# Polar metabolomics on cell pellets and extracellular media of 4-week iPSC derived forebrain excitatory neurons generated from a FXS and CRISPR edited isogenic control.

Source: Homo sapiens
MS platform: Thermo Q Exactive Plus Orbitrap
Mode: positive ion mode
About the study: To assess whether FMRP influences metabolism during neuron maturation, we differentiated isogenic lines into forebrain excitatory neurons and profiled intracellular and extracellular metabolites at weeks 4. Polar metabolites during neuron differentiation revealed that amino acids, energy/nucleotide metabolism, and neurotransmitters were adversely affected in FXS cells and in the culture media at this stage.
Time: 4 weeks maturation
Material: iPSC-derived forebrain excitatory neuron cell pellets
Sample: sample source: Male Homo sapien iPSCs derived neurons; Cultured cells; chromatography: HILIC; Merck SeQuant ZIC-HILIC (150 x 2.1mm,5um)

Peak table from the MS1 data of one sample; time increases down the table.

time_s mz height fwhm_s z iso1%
623 484.277 9.6e4 17 - -
623 337.179 5.5e4 42 - -
623 316.961 5.2e4 19 - -
623 168.102 5.2e4 54 - -
623 418.843 4.5e4 9 - -
624 111.056 5.4e5 377 - -
624 175.144 1.5e5 15 - -
624 382.866 7.0e4 15 - -
624 178.059 6.9e4 26 - -
624 130.123 5.2e4 12 - -
624 345.127 4.6e4 13 - -
624 216.123 4.2e4 12 - -
626 323.145 5.2e5 17 1 12
626 340.081 2.4e5 13 - -
626 244.033 5.3e4 17 - -
626 156.070 5.2e4 12 - -
626 81.018 3.4e4 17 - -
627 186.197 6.1e4 118 - -
627 645.131 5.3e4 13 - -
627 98.985 4.4e4 29 - -
627 179.118 4.1e4 13 - -
629 238.038 1.3e5 12 - -
629 139.050 1.2e5 446 - -
629 88.078 6.8e4 19 - -
629 362.063 5.1e4 7 - -
630 322.966 4.7e4 13 - -
630 279.102 4.5e4 31 - -
632 76.076 2.6e5 26 - -
632 226.180 4.4e4 12 - -
632 168.123 3.9e4 28 - -
633 83.061 7.6e5 25 - -
633 621.444 1.4e5 12 - -
633 172.112 4.1e4 22 - -
633 123.117 3.7e4 26 - -
635 709.791 4.7e5 23 1 11
635 827.922 3.0e5 20 3 120
635 657.123 1.8e5 29 - -
635 827.754 1.7e5 7 3 238
635 621.319 1.7e5 22 2 41
635 590.089 4.7e4 12 - -
